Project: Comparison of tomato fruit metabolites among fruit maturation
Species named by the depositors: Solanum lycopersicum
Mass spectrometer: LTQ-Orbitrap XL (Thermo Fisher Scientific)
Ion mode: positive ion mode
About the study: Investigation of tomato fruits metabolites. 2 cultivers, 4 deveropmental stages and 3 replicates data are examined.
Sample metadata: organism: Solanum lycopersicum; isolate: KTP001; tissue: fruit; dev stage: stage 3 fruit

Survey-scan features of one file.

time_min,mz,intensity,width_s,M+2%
27.58,598.056,3.7e4,17,-
27.61,569.102,2.4e5,14,-
27.61,153.018,1.8e5,10,-
27.61,577.815,3.7e4,17,-
27.63,147.044,1.5e5,16,-
27.63,274.084,1.2e5,10,-
27.63,357.028,1.1e5,19,-
27.63,190.066,5.0e4,35,-
27.63,577.795,4.5e4,10,-
27.63,190.075,4.1e4,42,-
27.63,577.858,4.0e4,22,-
27.63,190.083,3.8e4,35,-
27.65,273.089,1.9e5,16,-
27.65,273.063,1.4e5,10,-
27.65,273.095,1.2e5,16,-
27.65,273.054,7.7e4,19,-
27.65,190.071,4.8e4,41,-
27.65,578.013,4.5e4,8,-
27.65,577.892,4.2e4,23,-
27.65,190.079,4.0e4,39,-
27.65,577.880,4.0e4,7,-
27.68,273.086,1.9e5,19,-
27.68,327.069,6.5e4,11,-
27.68,577.998,5.5e4,13,-
27.68,190.063,5.2e4,37,-
27.68,577.922,4.8e4,9,-
27.68,577.954,4.4e4,46,-
27.68,190.041,4.1e4,18,-
27.70,176.528,4.3e4,19,-
27.70,273.127,3.9e4,20,-
27.73,577.836,4.0e4,13,-
27.83,741.442,4.7e4,15,-
27.88,352.233,4.3e4,212,-
27.88,318.227,4.0e4,52,-
27.91,264.232,7.4e4,14,-
27.94,182.985,9.2e4,128,-
27.94,195.123,3.7e4,54,-
27.94,578.126,3.6e4,16,-
27.97,327.056,4.6e4,23,-
28.00,578.185,3.5e4,15,-
28.03,246.170,4.0e4,64,-
28.06,199.234,6.2e4,15,-
28.13,327.049,5.9e4,7,-
28.22,602.311,1.4e5,11,-
28.22,586.249,8.0e4,11,-
28.22,775.448,6.1e4,11,-
28.22,390.249,4.1e4,143,-
28.22,327.041,4.1e4,15,-
28.25,235.184,8.3e4,17,-
28.28,199.235,6.5e4,17,-
28.31,235.175,5.6e4,7,-
28.34,303.086,1.1e5,15,-
28.34,102.128,4.6e4,26,-
28.37,122.096,1.5e5,174,-
28.43,214.180,2.0e5,31,-
28.43,199.236,7.1e4,17,-
28.43,578.033,4.2e4,15,-
28.46,332.207,5.1e4,220,-
28.49,235.177,7.3e4,17,-
28.49,327.060,5.4e4,9,-
28.49,408.259,4.4e4,85,-
28.55,578.192,4.5e4,15,-
28.55,578.087,4.4e4,24,-
28.55,327.065,4.0e4,13,-
28.59,327.049,5.4e4,18,-
28.59,578.053,3.8e4,6,-
28.59,1084.591,3.5e4,13,-
28.59,1067.563,3.5e4,11,-
28.65,594.400,3.8e4,11,-
28.65,578.113,3.6e4,28,-
28.68,918.506,1.6e5,11,12
28.74,327.040,5.4e4,7,-
28.83,578.160,4.4e4,20,-
28.93,362.217,5.0e4,207,-
28.93,179.107,4.0e4,79,-
28.93,578.187,3.4e4,9,-
28.96,578.214,3.6e4,9,-
28.99,139.075,4.3e4,270,-
28.99,201.008,4.1e4,247,-
28.99,578.286,4.0e4,42,-
29.11,246.152,3.7e4,14,-
29.23,1069.579,4.6e4,9,-
29.23,1086.606,4.3e4,11,-
29.29,199.233,6.5e4,15,-
29.32,171.102,5.8e4,446,-
29.32,306.191,4.9e4,74,-
29.35,182.985,9.9e4,311,-
29.35,436.342,4.6e4,150,-
29.38,578.527,4.0e4,11,-
29.42,199.229,4.2e4,11,-
29.42,279.159,3.5e4,135,-
29.48,273.170,4.5e4,17,-
29.57,578.328,3.6e4,22,-
29.57,122.964,3.5e4,44,-
29.60,199.230,7.4e4,24,-
29.60,327.048,5.5e4,17,-
29.60,113.964,5.5e4,178,-
29.60,578.403,4.2e4,18,-
29.60,289.248,3.9e4,17,-
29.60,578.437,3.5e4,9,-
29.72,235.185,5.7e4,41,-
29.75,327.056,5.0e4,46,-
29.75,232.191,4.1e4,17,-
29.79,404.264,4.3e4,213,-
29.79,578.318,4.0e4,13,-
29.79,578.147,3.9e4,15,-
29.88,199.230,6.0e4,9,-
29.91,577.983,3.4e4,20,-
30.00,578.098,3.5e4,15,-
30.06,158.154,4.2e4,18,-
30.15,327.047,5.2e4,11,-
30.15,290.248,3.4e4,16,-
30.18,578.111,4.1e4,28,-
30.18,578.076,3.5e4,33,-
30.21,294.264,2.1e5,26,-
30.21,173.154,1.3e5,24,-
30.21,266.233,1.2e5,27,-
30.24,115.112,6.4e4,20,-
30.24,235.176,6.3e4,39,-
30.27,199.230,6.6e4,20,-
30.27,578.170,4.3e4,16,-
30.30,172.153,4.6e4,270,-
30.34,123.080,1.3e5,959,-
30.43,364.233,5.8e4,82,-
30.43,327.048,4.7e4,9,-
30.46,578.279,3.6e4,52,-
30.55,327.024,6.9e4,11,-
30.71,122.096,2.1e5,324,-
30.74,141.959,1.1e5,467,-
30.74,167.013,7.2e4,408,-
30.74,645.292,6.8e4,13,-
30.80,327.017,6.6e4,20,-
30.83,290.196,6.0e4,215,-
30.86,327.024,5.9e4,32,-
30.86,334.186,3.7e4,50,-
30.92,327.029,4.9e4,17,-
30.92,578.650,3.5e4,13,-
30.99,578.333,3.8e4,48,-
31.11,645.292,1.8e5,13,-
31.27,199.224,6.9e4,61,-
31.27,235.176,5.0e4,22,-
31.33,199.180,9.0e4,700,-
31.33,578.540,4.9e4,15,-
31.33,578.493,3.5e4,43,-
31.36,327.008,7.1e4,13,-
31.36,625.276,6.8e4,61,-
31.36,110.060,5.3e4,17,-
31.36,578.336,4.7e4,16,-
31.36,378.045,4.0e4,22,-
31.36,1102.700,3.9e4,52,-
31.36,472.246,3.5e4,78,-
31.39,327.023,9.3e4,5,-
31.39,474.158,8.5e4,13,-
31.39,353.138,5.9e4,9,-
31.39,578.307,4.5e4,14,-
31.39,578.326,4.5e4,18,-
31.39,578.377,4.0e4,18,-
31.39,129.055,3.6e4,15,-
31.39,578.570,3.5e4,7,-
31.39,190.057,3.4e4,61,-
31.42,199.219,1.1e5,20,-
31.42,818.413,7.6e4,22,-
31.42,578.297,4.3e4,20,-
31.42,578.511,3.8e4,15,-
31.45,1092.736,1.4e5,13,-
31.45,641.271,4.2e4,39,-
31.45,578.260,4.1e4,35,-
31.45,578.347,3.8e4,16,-
31.48,199.216,8.1e4,15,-
31.48,327.036,7.3e4,16,-
31.48,578.190,4.8e4,13,-
31.48,578.212,4.1e4,39,-
31.54,578.090,5.1e4,9,-
31.57,578.229,4.0e4,11,-
31.60,235.185,1.1e5,13,-
31.60,199.218,4.8e4,31,-
31.63,327.030,6.0e4,26,-
31.66,578.430,4.7e4,18,-
31.66,207.159,3.9e4,341,-
31.69,578.244,4.6e4,33,-
31.69,578.397,4.4e4,11,-
31.69,285.170,3.5e4,70,-
31.72,235.176,5.1e4,17,-
31.72,578.551,4.7e4,11,-
31.75,195.088,2.9e5,56,-
31.75,289.165,3.9e4,63,-
31.79,327.025,5.6e4,7,-
31.82,578.594,3.6e4,11,-
31.91,113.060,5.7e4,138,-
31.97,327.042,6.8e4,24,-
32.06,578.370,3.8e4,11,-
32.10,577.984,3.5e4,11,-
32.13,125.986,1.1e5,784,-
32.13,346.222,6.1e4,425,-
32.13,330.227,3.5e4,74,-
32.13,195.138,3.5e4,22,-
32.22,302.196,3.9e4,133,-
32.25,199.220,6.5e4,24,-
32.25,235.175,5.4e4,37,-
32.41,243.123,4.2e4,80,-
